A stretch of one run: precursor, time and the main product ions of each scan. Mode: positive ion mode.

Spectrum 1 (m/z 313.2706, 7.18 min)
311.1652 : 100.0
161.0981 : 59.3
255.2381 : 32.4
253.2587 : 26.3
101.0553 : 22.5
135.0442 : 20.4
279.2492 : 20.4
97.0699 : 20.0
237.2109 : 17.0
177.0738 : 16.4
311.2965 : 16.2
163.0980 : 14.8
125.1305 : 13.4
195.1314 : 13.0
162.0950 : 12.9
123.1095 : 12.7
199.1700 : 12.3
97.1083 : 11.9

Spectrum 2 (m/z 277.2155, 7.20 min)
277.2191 : 100.0
105.0713 : 10.2
159.1087 : 7.9
120.0352 : 7.4
163.1311 : 6.6
273.0988 : 6.4
116.0753 : 6.2
241.1439 : 6.0
181.1053 : 5.3
205.0775 : 5.1
159.0917 : 4.3
259.1504 : 3.3
221.1902 : 2.7
109.0926 : 1.1

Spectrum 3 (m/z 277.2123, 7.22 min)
161.1272 : 100.0
159.1321 : 86.2
169.0474 : 86.2
81.0686 : 80.4
181.1165 : 75.9
117.0682 : 74.7
257.0931 : 65.5
138.0658 : 59.8
149.0253 : 59.8
120.0495 : 57.5
233.0587 : 55.2
131.0706 : 54.0
258.1930 : 20.7

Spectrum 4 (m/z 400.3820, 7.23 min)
311.3058 : 100.0
400.3846 : 55.7
312.3098 : 29.2
311.2377 : 14.6
312.2753 : 10.3
314.2823 : 3.3

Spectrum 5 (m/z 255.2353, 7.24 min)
237.2069 : 100.0
219.2007 : 67.3
149.1257 : 18.5
167.1334 : 16.2
238.2130 : 16.1
163.1373 : 15.7
153.1176 : 15.1
185.1451 : 14.3
135.1074 : 14.3
139.1021 : 13.9
143.0966 : 12.6
171.1278 : 12.0
125.0883 : 11.0
97.0928 : 10.3
181.1508 : 9.6
199.1589 : 9.4
95.0787 : 9.1
121.0936 : 8.8

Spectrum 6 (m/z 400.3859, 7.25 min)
311.2911 : 100.0
312.2846 : 30.4
311.3355 : 18.2
312.3394 : 12.7
311.2117 : 10.6
296.2899 : 9.3
109.1232 : 8.2
115.0505 : 7.1
245.1538 : 7.0
93.0752 : 6.8
299.1625 : 6.3
398.3105 : 6.3
109.0819 : 6.2
185.1304 : 6.2
210.0496 : 6.1
127.1385 : 6.0
383.3151 : 5.9
180.1083 : 5.7

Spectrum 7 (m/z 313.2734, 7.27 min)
311.1727 : 100.0
161.0955 : 50.2
135.0590 : 27.2
136.0473 : 22.5
311.2986 : 20.5
165.1018 : 18.9
279.2184 : 16.0
167.1476 : 15.5
83.0836 : 14.2
149.0627 : 13.6
280.2339 : 12.4
149.1349 : 11.6
97.1012 : 11.4
182.0714 : 11.4
263.2316 : 11.3
123.1249 : 11.0
111.0882 : 10.6
147.0896 : 10.6

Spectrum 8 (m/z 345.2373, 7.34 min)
345.2345 : 100.0
327.2841 : 5.4
343.3063 : 4.4
284.2487 : 4.2
327.2541 : 3.9
95.0839 : 3.6
327.2237 : 3.5
81.0679 : 3.2
164.0693 : 3.2
234.1526 : 3.0
215.1853 : 2.7
305.3020 : 2.6
203.2065 : 2.5
281.2818 : 2.2
124.1071 : 2.2
327.3150 : 2.2
254.2051 : 2.1
164.0412 : 2.0

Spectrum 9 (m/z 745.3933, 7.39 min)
384.2023 : 100.0
385.1690 : 46.1
745.4025 : 44.1
272.0746 : 35.2
743.4285 : 35.2
743.4587 : 34.6
381.3105 : 32.4
379.2679 : 31.6
380.2620 : 30.7
437.3214 : 29.3
379.2027 : 28.2
743.5791 : 28.2
175.1300 : 26.2
385.2101 : 24.9
383.2850 : 24.6
191.1347 : 23.2
247.1003 : 22.9
382.2790 : 22.1

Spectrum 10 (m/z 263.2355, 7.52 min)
263.2334 : 100.0
245.2275 : 40.7
109.0992 : 25.7
175.1509 : 25.1
189.1604 : 13.9
217.1972 : 10.8
96.0856 : 9.0
167.1351 : 7.9
227.1459 : 7.7
179.1765 : 7.6
163.1510 : 7.4
135.1199 : 7.3
177.1629 : 7.3
224.0380 : 6.0
149.1358 : 5.9
246.2240 : 5.5
261.1091 : 5.2
245.1854 : 4.4

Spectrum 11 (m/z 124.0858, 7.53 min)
124.0809 : 100.0
123.9570 : 11.1
123.1040 : 8.1

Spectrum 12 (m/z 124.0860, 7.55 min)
124.0859 : 100.0
123.9626 : 11.7
123.0895 : 9.9
123.1174 : 8.4

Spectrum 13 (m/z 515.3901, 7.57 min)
515.3913 : 100.0
513.3553 : 17.8
397.2715 : 2.1
455.3091 : 1.9
239.2342 : 1.9
354.2527 : 1.5
225.1103 : 1.3
257.2464 : 1.1
353.2409 : 1.1
456.3182 : 1.1
327.2961 : 1.1
95.0870 : 1.0
309.2910 : 1.0
327.2247 : 1.0
215.1248 : 0.9
242.1344 : 0.9
303.2303 : 0.9
372.2517 : 0.8

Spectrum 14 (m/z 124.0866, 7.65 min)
124.0867 : 100.0
84.0407 : 8.7

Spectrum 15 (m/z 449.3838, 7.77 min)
239.1511 : 100.0
449.3888 : 86.6
133.0869 : 37.0
177.1066 : 29.8
89.0588 : 24.3
447.3104 : 20.8
447.3456 : 15.1
379.1460 : 13.2
249.1409 : 12.4
209.1461 : 11.9
241.1570 : 11.7
412.3228 : 11.7
127.1465 : 10.7
182.9489 : 10.1
433.2190 : 9.5
211.2396 : 9.4
187.1507 : 9.2
361.3273 : 9.2

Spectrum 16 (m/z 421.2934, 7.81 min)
421.2961 : 100.0
419.2743 : 25.7
419.3485 : 11.4
109.0645 : 9.8
402.3598 : 8.5
180.9886 : 8.0
361.3274 : 8.0
163.1504 : 7.9
227.1816 : 7.7
147.1002 : 7.5
360.2939 : 7.1
249.1077 : 6.9
137.0933 : 6.8
98.0677 : 6.4
201.1680 : 6.4
387.0092 : 6.4
109.1005 : 6.1
155.0362 : 6.1

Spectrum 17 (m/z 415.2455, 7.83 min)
415.2469 : 100.0
97.0658 : 12.7
143.0679 : 4.3
381.3277 : 4.2
399.3527 : 3.5
413.2107 : 2.3
129.0901 : 2.3
115.0710 : 2.2
149.0601 : 2.2
189.1736 : 2.1
267.2721 : 2.1
382.3484 : 2.1
97.1030 : 2.0
243.2048 : 2.0
273.1795 : 2.0
137.0555 : 1.9
237.1015 : 1.9
283.0948 : 1.9

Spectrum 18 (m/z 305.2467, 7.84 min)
305.2480 : 100.0
156.9801 : 13.0
303.2742 : 9.7
287.2489 : 7.2

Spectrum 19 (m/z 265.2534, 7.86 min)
247.2434 : 100.0
97.0647 : 59.9
136.1150 : 41.2
149.1291 : 37.9
203.1453 : 31.3
109.1033 : 30.8
121.1004 : 29.7
165.1624 : 29.7
207.0663 : 28.6
163.1133 : 27.5
248.2428 : 27.5
169.0545 : 25.3
249.1387 : 19.8

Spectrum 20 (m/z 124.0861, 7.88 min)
124.0869 : 100.0
124.0399 : 14.9
123.0887 : 7.2
123.0569 : 6.7
123.9682 : 4.7

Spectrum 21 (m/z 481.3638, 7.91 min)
481.3651 : 100.0
479.3460 : 8.8
463.3697 : 4.1
465.3339 : 3.8
222.1508 : 3.6
329.2418 : 3.6
287.1297 : 3.5
382.2040 : 3.5
128.0763 : 3.4
207.1089 : 3.4
343.3262 : 3.3
250.0879 : 3.2
173.1219 : 3.1
447.3949 : 3.1
361.1799 : 3.0
433.2820 : 3.0
179.1034 : 3.0
255.2405 : 3.0

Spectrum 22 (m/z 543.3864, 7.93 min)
543.3920 : 100.0
541.3635 : 17.7
254.2455 : 9.8
541.4241 : 9.5
540.3790 : 9.1
225.1071 : 8.9
486.3849 : 8.8
121.1040 : 7.4
452.3893 : 7.3
235.1248 : 6.7
540.4216 : 6.6
201.1671 : 6.3
265.1522 : 6.1
234.1319 : 6.0
277.1467 : 6.0
183.1281 : 5.9
381.3185 : 5.8
125.1304 : 5.7

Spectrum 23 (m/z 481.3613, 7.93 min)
481.3625 : 100.0
479.3361 : 18.2
249.1411 : 12.4
271.2429 : 11.6
285.2707 : 10.3
207.1344 : 10.2
280.2595 : 8.8
295.2920 : 8.6
239.1187 : 8.4
209.1184 : 7.9
463.4026 : 7.9
222.1066 : 7.6
350.2380 : 7.6
335.1724 : 7.2
87.0413 : 7.0
133.1030 : 7.0
211.1306 : 7.0
467.4102 : 6.8

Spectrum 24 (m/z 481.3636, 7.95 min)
481.3614 : 100.0
479.3471 : 31.3
463.3989 : 19.4
161.1337 : 18.1
465.4161 : 14.7
398.3268 : 14.3
123.1206 : 14.2
195.1128 : 13.9
399.3277 : 13.9
464.4174 : 12.7
271.2635 : 11.5
133.0853 : 10.6
149.0564 : 10.0
226.1447 : 9.8
225.1504 : 8.8
253.1285 : 8.8
167.1012 : 8.7
191.1290 : 8.6

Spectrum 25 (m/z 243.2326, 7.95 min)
243.2358 : 100.0
227.2026 : 24.9
101.0599 : 23.8
215.1586 : 15.4
111.1101 : 14.7
215.2007 : 14.7
142.1341 : 11.3
109.1244 : 4.4

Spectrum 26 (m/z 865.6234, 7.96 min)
865.6264 : 100.0
863.6055 : 33.4
499.2589 : 4.2
449.3311 : 3.5
861.6329 : 2.7
861.5664 : 2.6
862.4943 : 2.1
499.2897 : 2.1
863.7088 : 2.0
862.6921 : 1.9
861.7498 : 1.9
862.6329 : 1.9
113.0936 : 1.5
442.2666 : 1.5
472.2759 : 1.5
367.2213 : 1.5
251.1796 : 1.5
505.3788 : 1.4

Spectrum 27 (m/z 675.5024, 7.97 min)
675.5035 : 100.0
673.4622 : 5.7
335.1816 : 1.5
256.2684 : 1.3
672.4899 : 1.2
672.5501 : 1.2
349.2789 : 1.2
420.2576 : 1.1
672.4562 : 1.0
337.2716 : 1.0
237.1515 : 1.0
471.3385 : 1.0
657.4847 : 0.9
350.2667 : 0.9
402.2413 : 0.9
419.2618 : 0.9
570.3936 : 0.8
365.1330 : 0.8

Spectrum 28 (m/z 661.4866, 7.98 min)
661.4881 : 100.0
659.4590 : 28.4
177.1266 : 4.8
435.3564 : 4.1
133.0876 : 3.5
199.1740 : 3.4
173.1305 : 3.3
348.3130 : 3.3
105.0309 : 3.3
289.1430 : 3.3
286.1273 : 3.1
166.0937 : 3.1
307.1531 : 3.1
414.2580 : 3.1
157.0841 : 3.0
331.2142 : 3.0
415.1782 : 2.9
203.1443 : 2.9

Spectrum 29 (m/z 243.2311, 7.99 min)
243.2339 : 100.0
217.1263 : 6.6
108.0864 : 6.1
202.1846 : 4.7
209.1949 : 4.1
109.1032 : 4.0
206.1881 : 3.6
226.1459 : 3.5

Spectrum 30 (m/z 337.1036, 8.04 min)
167.1040 : 100.0
150.1398 : 93.8
276.1896 : 86.2
179.1405 : 82.5
237.2523 : 82.5
297.3004 : 65.0
262.2556 : 63.8
317.3097 : 63.8
291.1664 : 61.2
317.2716 : 58.8
277.1384 : 56.2
319.1529 : 51.3
251.1885 : 50.0
335.2869 : 50.0
269.1500 : 46.2
297.2688 : 45.0
183.1406 : 42.5
257.0767 : 42.5

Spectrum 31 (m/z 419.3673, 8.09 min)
117.0922 : 100.0
195.1356 : 71.2
227.2353 : 68.9
89.0618 : 65.1
195.1186 : 61.3
285.2751 : 60.4
169.2019 : 48.6
228.2424 : 47.2
245.1536 : 38.2
113.1304 : 34.9
401.3327 : 31.1
107.0697 : 29.7
165.1176 : 27.8
378.1528 : 27.4
382.3411 : 26.4
215.1896 : 25.5
199.1554 : 24.1
323.2547 : 24.1

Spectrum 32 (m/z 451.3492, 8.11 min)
449.3170 : 100.0
177.1608 : 65.3
107.0885 : 62.1
255.1999 : 60.5
449.4490 : 60.5
423.3555 : 58.1
202.1674 : 57.3
391.3527 : 55.7
99.0428 : 54.8
180.1156 : 53.2
256.1053 : 53.2
161.1212 : 52.4
97.1073 : 49.2
277.2415 : 49.2
151.1022 : 47.6
175.1533 : 47.6
91.0605 : 46.8
302.2940 : 46.8

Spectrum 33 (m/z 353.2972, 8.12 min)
353.2946 : 100.0
331.2905 : 18.0
223.0883 : 12.0
307.2628 : 10.7
312.3302 : 10.5
299.2387 : 10.3
313.2944 : 9.1
308.2565 : 8.6
334.2052 : 8.4
177.1593 : 7.8
236.9954 : 7.8
332.3031 : 7.4
266.0986 : 7.3
209.1813 : 6.6
211.1222 : 6.4
314.2830 : 6.3
191.0556 : 6.0
351.1884 : 5.7

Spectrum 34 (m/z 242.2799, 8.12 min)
242.2808 : 100.0
185.0714 : 11.1
173.1328 : 9.2
201.1872 : 7.6
179.1055 : 7.2
236.8747 : 5.7
138.0744 : 4.8
164.1106 : 4.7
179.9894 : 1.9

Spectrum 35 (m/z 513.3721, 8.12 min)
203.1768 : 100.0
191.1778 : 66.5
511.3694 : 42.0
511.4090 : 29.5
263.2000 : 28.1
495.3464 : 26.6
89.0641 : 23.3
227.1301 : 23.1
419.3726 : 23.1
451.3560 : 22.8
453.3600 : 22.8
85.0704 : 21.9
133.0989 : 21.9
189.1538 : 21.1
299.2520 : 20.8
389.2774 : 20.8
201.1714 : 20.3
223.1294 : 20.1

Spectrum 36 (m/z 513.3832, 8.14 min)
513.3780 : 100.0
511.3909 : 79.6
259.1555 : 21.9
219.2128 : 21.2
419.3757 : 20.1
204.1831 : 18.8
311.2457 : 12.0
241.2433 : 11.2
492.8138 : 10.4
413.2811 : 9.5
195.1069 : 9.3
205.1977 : 9.3
209.0723 : 9.3
261.1424 : 9.2
495.3864 : 9.2
511.4503 : 9.2
167.1115 : 9.1
165.0871 : 8.5

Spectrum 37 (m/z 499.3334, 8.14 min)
419.3673 : 100.0
497.3453 : 70.3
195.1222 : 52.4
459.3115 : 33.5
420.3712 : 22.6
483.3665 : 20.5
209.1127 : 19.3
89.0653 : 16.9
133.0838 : 14.1
123.0804 : 13.8
195.0948 : 11.2
197.1187 : 11.2
211.1284 : 11.2
238.1688 : 10.8
205.1953 : 10.2
481.3444 : 9.8
144.0615 : 9.7
193.0765 : 9.5

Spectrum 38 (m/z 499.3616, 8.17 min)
499.3665 : 100.0
419.3745 : 76.2
497.3699 : 51.1
177.1110 : 30.3
177.0905 : 20.8
326.2677 : 18.6
483.3604 : 17.9
460.3371 : 15.7
93.0681 : 15.2
480.4379 : 15.2
137.0581 : 14.6
209.1645 : 14.6
184.1339 : 14.4
123.1186 : 14.1
139.0725 : 13.9
175.1485 : 13.9
420.3777 : 13.7
167.1042 : 13.2

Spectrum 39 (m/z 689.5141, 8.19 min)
689.5121 : 100.0
686.9451 : 9.6
686.4464 : 6.7
687.4532 : 6.3
687.9523 : 2.4
117.0846 : 2.1
333.1997 : 1.3
563.3669 : 1.2
97.1013 : 1.1
175.1252 : 1.1
115.0725 : 1.1
389.2213 : 1.0
291.2255 : 0.9
388.1927 : 0.9
244.1604 : 0.9
333.1574 : 0.8
389.2612 : 0.8
485.3851 : 0.8

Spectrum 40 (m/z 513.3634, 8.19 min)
513.3608 : 100.0
297.2152 : 23.1
178.0877 : 16.0
123.0401 : 15.7
301.2695 : 15.7
169.1887 : 13.9
99.1192 : 13.6
511.3973 : 13.2
511.3496 : 12.1
339.2264 : 10.2
225.1139 : 9.7
216.1308 : 9.3
177.0750 : 8.6
253.2063 : 8.6
286.1847 : 8.6
311.2410 : 8.6
209.1122 : 8.4
355.2622 : 8.3

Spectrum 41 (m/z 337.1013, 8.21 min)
337.1003 : 100.0
335.2524 : 14.8
215.8777 : 14.5
97.1002 : 12.5
207.1492 : 12.5
225.0946 : 11.5
185.1303 : 10.1
275.2672 : 9.6
335.1318 : 7.1
193.0813 : 7.0
294.1385 : 6.3
321.3154 : 5.7
250.1788 : 5.2
293.2812 : 5.2
335.2009 : 4.0

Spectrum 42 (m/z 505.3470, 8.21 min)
205.1237 : 100.0
167.1078 : 94.3
253.1087 : 92.0
503.4066 : 89.6
233.2283 : 86.2
133.0969 : 78.2
215.1015 : 74.7
233.1708 : 74.7
213.1374 : 73.6
107.0840 : 71.3
251.1726 : 67.8
213.1088 : 65.6
359.2633 : 65.6
249.1460 : 62.1
326.2745 : 62.1
210.1096 : 59.8
503.2780 : 59.8
177.1078 : 58.6

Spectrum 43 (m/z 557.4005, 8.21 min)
555.4215 : 100.0
555.3853 : 43.9
463.3909 : 36.8
177.1015 : 32.5
233.1465 : 32.5
199.1705 : 31.0
480.4175 : 28.8
324.2479 : 26.4
233.1809 : 26.1
277.2524 : 24.9
127.0743 : 24.5
105.0907 : 23.6
275.1483 : 22.7
109.0574 : 21.8
417.2404 : 21.5
167.1028 : 21.2
513.3578 : 21.2
213.2188 : 20.6

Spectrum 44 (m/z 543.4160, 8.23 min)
463.3999 : 100.0
464.4095 : 78.7
541.3868 : 48.1
541.4281 : 25.4
464.3596 : 20.2
375.2649 : 18.4
239.1392 : 17.9
175.0850 : 17.7
243.1350 : 17.3
319.2267 : 16.1
267.1878 : 15.7
131.1118 : 15.6
275.1709 : 14.5
103.0732 : 14.1
83.0869 : 14.0
113.0635 : 13.8
239.1675 : 13.8
121.0718 : 13.4

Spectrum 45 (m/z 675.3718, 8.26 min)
675.3781 : 100.0
673.4730 : 6.8
555.4198 : 6.1
175.1389 : 2.4
672.4622 : 1.9
239.0874 : 1.7
556.4190 : 1.5
659.4474 : 1.5
595.4840 : 1.3
595.4409 : 1.3
101.0975 : 1.2
319.2579 : 1.2
309.1312 : 1.2
231.1318 : 1.0
221.1212 : 1.0
109.0957 : 1.0
281.2513 : 0.9
265.1309 : 0.9

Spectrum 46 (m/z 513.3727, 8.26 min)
513.3753 : 100.0
511.3931 : 16.0
103.0667 : 14.7
361.2176 : 14.0
413.2830 : 11.4
511.3462 : 9.9
320.2174 : 9.6
151.0693 : 8.9
476.4223 : 8.8
313.2824 : 8.5
191.1223 : 7.9
257.2451 : 7.9
214.1089 : 7.8
165.0928 : 7.7
254.2527 : 7.7
408.3386 : 7.7
283.1147 : 7.5
87.0811 : 7.4

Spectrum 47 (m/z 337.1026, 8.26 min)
337.0991 : 100.0
335.2273 : 26.5
293.2831 : 16.6
335.1198 : 16.6
321.2639 : 16.1
251.1200 : 15.3
157.1235 : 14.8
181.1563 : 14.6
209.0727 : 13.0
192.0602 : 12.2
249.1722 : 12.0
335.1617 : 11.7
225.0691 : 10.7
197.1401 : 9.1
295.2953 : 8.6

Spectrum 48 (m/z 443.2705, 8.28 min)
443.2682 : 100.0
441.3531 : 8.1
287.2510 : 6.0
269.2507 : 5.2
289.2742 : 4.3
123.0802 : 4.2
143.0457 : 3.9
280.2184 : 3.7
429.0746 : 3.7
249.2402 : 3.6
115.0750 : 3.6
221.1245 : 3.6
235.1276 : 3.6
271.3094 : 3.6
353.3091 : 3.5
163.1318 : 3.4
99.0444 : 3.3
419.0661 : 3.3

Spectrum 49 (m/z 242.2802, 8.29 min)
242.2773 : 100.0
125.0915 : 11.0
113.0599 : 9.4
196.1283 : 8.4
225.1780 : 8.4
143.1098 : 7.9
197.1013 : 6.5

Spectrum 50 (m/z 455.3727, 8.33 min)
455.3705 : 100.0
453.3422 : 5.4
217.1548 : 4.2
145.1038 : 3.8
437.3269 : 3.7
107.0848 : 3.6
237.1374 : 3.6
91.0528 : 3.4
285.2119 : 3.4
93.0721 : 3.3
273.2579 : 3.3
213.2166 : 3.1
148.0962 : 3.0
267.1172 : 3.0
419.3665 : 2.8
135.0822 : 2.8
254.1117 : 2.7
127.1136 : 2.6

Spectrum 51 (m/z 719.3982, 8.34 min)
719.3979 : 100.0
599.4607 : 9.3
717.4781 : 4.8
639.4818 : 2.8
600.4609 : 2.5
716.5002 : 2.0
639.5066 : 2.0
600.4266 : 1.8
239.0928 : 1.4
247.1657 : 1.2
175.1353 : 1.1
247.1163 : 1.0
254.1630 : 1.0
601.4382 : 1.0
615.4631 : 0.9
459.3611 : 0.9
573.4277 : 0.9
295.1447 : 0.9

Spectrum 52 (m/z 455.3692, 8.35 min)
455.3671 : 100.0
453.3345 : 14.8
453.3694 : 12.5
453.3069 : 9.9
215.1347 : 9.1
153.0771 : 8.6
179.1541 : 8.6
212.0952 : 7.9
139.0695 : 7.8
395.3073 : 7.7
271.1583 : 7.6
293.2903 : 7.5
95.0531 : 7.3
264.2677 : 7.2
225.1638 : 6.6
418.3628 : 6.6
97.1014 : 6.3
333.1769 : 6.0

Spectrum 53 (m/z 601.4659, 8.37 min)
601.4620 : 100.0
599.4342 : 8.5
273.1898 : 7.9
274.1977 : 7.7
297.2417 : 4.2
271.1700 : 3.8
343.2082 : 3.3
361.2343 : 3.1
587.5004 : 3.0
412.3540 : 2.9
287.2011 : 2.8
583.4383 : 2.7
597.9118 : 2.7
214.1779 : 2.6
424.3437 : 2.5
200.1575 : 2.4
232.1555 : 2.4
147.1016 : 2.3

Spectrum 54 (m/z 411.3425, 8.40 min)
411.3412 : 100.0
409.3313 : 14.0
174.1542 : 8.0
351.3101 : 6.6
170.1174 : 6.2
123.1212 : 6.0
189.0156 : 6.0
251.1362 : 5.7
257.0365 : 5.3
409.3686 : 5.3
276.0734 : 5.2
303.2057 : 5.1
339.3339 : 5.1
98.0636 : 4.8
199.1505 : 4.8
394.3553 : 4.6
205.1927 : 4.4
392.2726 : 4.4

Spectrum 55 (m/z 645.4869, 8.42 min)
643.4553 : 100.0
643.4821 : 98.3
231.1474 : 27.4
329.1613 : 21.3
233.1670 : 18.0
195.1193 : 17.6
359.2720 : 17.6
274.2014 : 15.3
367.3044 : 15.3
259.1934 : 14.4
159.1114 : 14.2
185.1428 : 14.2
419.2080 : 13.8
169.2047 : 13.4
337.0954 : 13.2
461.1556 : 13.2
391.2412 : 13.0
273.1926 : 12.5

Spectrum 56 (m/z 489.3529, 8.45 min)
489.3466 : 100.0
233.1107 : 53.1
487.3555 : 9.1
101.0592 : 7.5
137.1298 : 7.2
194.1201 : 6.2
197.1523 : 6.1
214.1395 : 5.8
487.2499 : 5.7
209.1375 : 5.2
209.1097 : 4.8
176.0953 : 4.7
397.3420 : 4.7
441.3793 : 4.6
93.0729 : 4.5
85.0827 : 4.4
186.1258 : 4.4
201.1375 : 4.4

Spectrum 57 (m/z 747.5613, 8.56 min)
747.5583 : 100.0
745.5317 : 52.3
233.1731 : 8.6
175.1360 : 6.9
125.0940 : 5.4
291.2127 : 5.3
215.1443 : 5.0
244.1692 : 4.1
744.5493 : 4.0
743.5203 : 3.8
389.2556 : 3.7
101.0970 : 3.5
528.3318 : 3.4
255.1548 : 3.3
493.3065 : 3.2
279.1098 : 3.0
311.2579 : 3.0
167.1092 : 3.0

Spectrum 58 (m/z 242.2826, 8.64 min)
225.1716 : 100.0
161.1322 : 83.4
125.0945 : 71.7

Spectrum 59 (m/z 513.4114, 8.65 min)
513.4171 : 100.0
511.4015 : 72.7
145.0511 : 21.7
267.1260 : 19.6
493.3949 : 17.5
113.0579 : 16.8
497.4077 : 15.2
511.2220 : 15.2
181.0868 : 14.5
367.3438 : 14.0
470.1790 : 14.0
249.1118 : 13.5
494.3981 : 13.5
496.3665 : 13.1
443.2841 : 12.9
510.3650 : 12.9
511.2605 : 12.6
227.2053 : 12.2

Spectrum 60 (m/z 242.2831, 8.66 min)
242.2805 : 100.0
97.0605 : 17.8
225.1925 : 17.2
207.1474 : 16.3
225.1582 : 15.1
115.0726 : 10.8
113.0603 : 8.1

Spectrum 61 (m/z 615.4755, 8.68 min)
615.4752 : 100.0
613.4527 : 10.6
597.4412 : 9.3
299.1976 : 7.0
273.1776 : 5.7
598.4623 : 5.5
301.2247 : 4.8
287.1905 : 4.5
411.3708 : 3.7
188.1402 : 3.6
291.1933 : 3.5
269.2512 : 3.2
597.4910 : 3.2
311.2492 : 3.0
598.5577 : 3.0
286.0141 : 2.9
305.1643 : 2.9
523.3865 : 2.9

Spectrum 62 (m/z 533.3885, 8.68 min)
533.3859 : 100.0
531.3848 : 46.0
179.1093 : 27.4
531.2385 : 24.8
296.2780 : 20.9
263.2323 : 20.7
266.2256 : 20.7
282.3024 : 18.6
280.2573 : 18.0
365.0029 : 18.0
249.1689 : 16.2
309.2958 : 16.2
389.2933 : 16.2
101.0573 : 15.9
308.2755 : 15.6
97.0955 : 15.3
225.0677 : 15.3
344.2756 : 15.3

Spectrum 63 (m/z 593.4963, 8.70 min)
285.2815 : 100.0
227.2346 : 75.1
593.4980 : 67.8
310.3159 : 58.0
286.2811 : 47.2
343.3142 : 38.3
101.0928 : 38.0
251.1863 : 32.6
117.0901 : 32.2
233.1834 : 28.9
591.5007 : 28.2
228.2442 : 25.3
591.4066 : 24.9
169.1051 : 20.6
283.2787 : 19.2
175.1380 : 18.3
255.2325 : 16.7
134.0901 : 16.4

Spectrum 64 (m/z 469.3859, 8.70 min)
467.3654 : 100.0
136.1183 : 20.2
174.1518 : 19.7
138.0963 : 19.1
353.3460 : 16.9
127.0751 : 16.7
182.1160 : 16.4
309.1672 : 16.4
439.3287 : 16.4
271.2324 : 15.8
264.2519 : 14.8
163.1117 : 14.2
221.1126 : 13.9
185.1382 : 13.7
215.1850 : 13.7
143.1044 : 13.1
254.2397 : 13.1
466.4432 : 13.1

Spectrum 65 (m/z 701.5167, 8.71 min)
701.5230 : 100.0
699.5074 : 35.7
143.1117 : 17.6
371.1053 : 17.6
411.3520 : 16.6
193.1215 : 16.0
299.0614 : 15.6
365.2007 : 15.0
445.1077 : 12.9
527.4018 : 12.7
113.0595 : 12.6
399.1998 : 12.5
192.0816 : 11.5
265.1039 : 11.0
285.9922 : 10.9
225.0336 : 10.8
445.2821 : 10.3
297.3062 : 10.2

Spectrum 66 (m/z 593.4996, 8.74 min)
285.2794 : 100.0
227.2382 : 74.8
310.3114 : 36.8
169.1965 : 33.6
593.5056 : 32.9
117.0918 : 23.5
343.3210 : 23.3
228.2435 : 17.0
175.1344 : 17.0
101.0940 : 14.6
591.4195 : 10.7
99.1146 : 10.2
113.1298 : 8.4
313.3107 : 8.0
286.2791 : 7.1
127.1464 : 7.0
291.2160 : 6.7
249.1656 : 5.8

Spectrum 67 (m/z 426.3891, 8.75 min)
226.2176 : 100.0
244.2293 : 40.7
227.2185 : 29.9
426.3894 : 28.6
245.2330 : 13.6
198.1840 : 12.9
124.0541 : 6.6
169.1146 : 6.6
216.1925 : 6.6
223.0943 : 6.6
181.1627 : 6.3
105.0709 : 5.8
370.2547 : 5.7
117.0911 : 5.7
171.1646 : 5.3
207.2109 : 5.2
351.3172 : 5.2
265.1062 : 5.1

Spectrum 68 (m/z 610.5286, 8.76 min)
608.4893 : 100.0
285.2739 : 75.0
593.4887 : 70.1
161.1096 : 66.2
343.3163 : 62.2
262.2553 : 50.5
97.0992 : 48.0
395.2610 : 48.0
103.0752 : 46.6
607.4356 : 45.1
227.2378 : 44.6
87.0810 : 43.6
194.1478 : 40.7
272.2740 : 40.7
159.1510 : 38.7
415.9767 : 38.2
603.8636 : 37.7
113.1302 : 36.8

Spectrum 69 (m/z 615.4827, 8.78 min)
615.4742 : 100.0
613.4528 : 64.4
597.4511 : 8.3
103.0786 : 8.2
271.1651 : 5.0
159.1307 : 4.6
299.2268 : 4.5
329.1833 : 4.5
103.0378 : 4.4
223.0626 : 4.4
285.1768 : 4.3
293.6890 : 4.1
305.2091 : 4.1
357.0624 : 4.0
411.2657 : 3.9
314.1513 : 3.8
313.3008 : 3.7
595.5767 : 3.7

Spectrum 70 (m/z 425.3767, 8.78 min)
407.3716 : 100.0
191.1762 : 87.8
408.3658 : 74.6
203.1773 : 70.1
171.1354 : 62.4
159.1126 : 59.7
136.1236 : 43.6
347.3461 : 42.5
133.0973 : 42.0
187.1444 : 41.4
163.1487 : 38.1
227.1415 : 38.1
178.1669 : 37.6
218.2091 : 37.6
223.0897 : 37.0
190.0758 : 35.4
190.1640 : 34.2
285.2611 : 34.2

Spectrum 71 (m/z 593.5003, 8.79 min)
310.3095 : 100.0
227.2339 : 39.2
233.1727 : 37.5
285.2820 : 37.5
327.3383 : 35.4
591.4361 : 33.7
282.2815 : 32.4
309.3243 : 30.9
228.2423 : 26.4
298.2848 : 20.9
343.2300 : 20.5
175.1368 : 18.1
248.1340 : 18.1
591.4879 : 18.1
338.3333 : 17.9
313.3187 : 17.3
261.1703 : 16.0
297.2813 : 16.0

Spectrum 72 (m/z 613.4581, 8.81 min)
613.4525 : 100.0
611.4588 : 46.6
611.4161 : 24.1
611.9052 : 14.2
611.9489 : 13.4
333.1452 : 9.8
411.3762 : 9.6
595.4458 : 9.6
592.5886 : 9.5
399.2957 : 9.1
175.1140 : 9.0
183.1657 : 8.5
163.1129 : 8.4
334.2075 : 8.3
89.0609 : 7.8
357.0409 : 7.8
231.1680 : 7.7
277.2144 : 7.6

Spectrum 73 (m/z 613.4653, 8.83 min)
613.4659 : 100.0
611.4402 : 37.0
611.9217 : 21.7
611.3945 : 18.1
423.3655 : 13.1
259.2169 : 10.0
273.1477 : 9.4
205.1563 : 9.3
91.0519 : 8.9
611.3312 : 8.7
579.4705 : 8.5
328.1425 : 8.4
235.1673 : 8.0
267.2334 : 8.0
245.1177 : 7.9
285.1842 : 7.8
327.2915 : 7.6
274.1474 : 7.2

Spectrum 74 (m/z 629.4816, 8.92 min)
629.4884 : 100.0
301.2164 : 78.9
611.4590 : 48.1
273.1852 : 45.7
627.4509 : 23.1
375.2537 : 21.8
612.4473 : 17.1
613.4684 : 15.1
169.1926 : 12.0
339.2864 : 10.7
311.2563 : 10.1
97.0993 : 10.0
213.2214 : 10.0
329.1544 : 10.0
125.0209 : 9.0
111.0819 : 8.4
107.0703 : 8.3
193.0839 : 8.1

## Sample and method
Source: Homo sapiens
Acquired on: maXis
Preparation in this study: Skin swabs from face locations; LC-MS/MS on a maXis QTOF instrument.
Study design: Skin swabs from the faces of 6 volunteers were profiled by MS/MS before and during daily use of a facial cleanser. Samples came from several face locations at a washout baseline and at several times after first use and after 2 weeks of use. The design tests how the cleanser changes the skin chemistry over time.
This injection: treatment: no cleanser (washout, water only); time: end of washout, week 4; material: facial skin swab
Study: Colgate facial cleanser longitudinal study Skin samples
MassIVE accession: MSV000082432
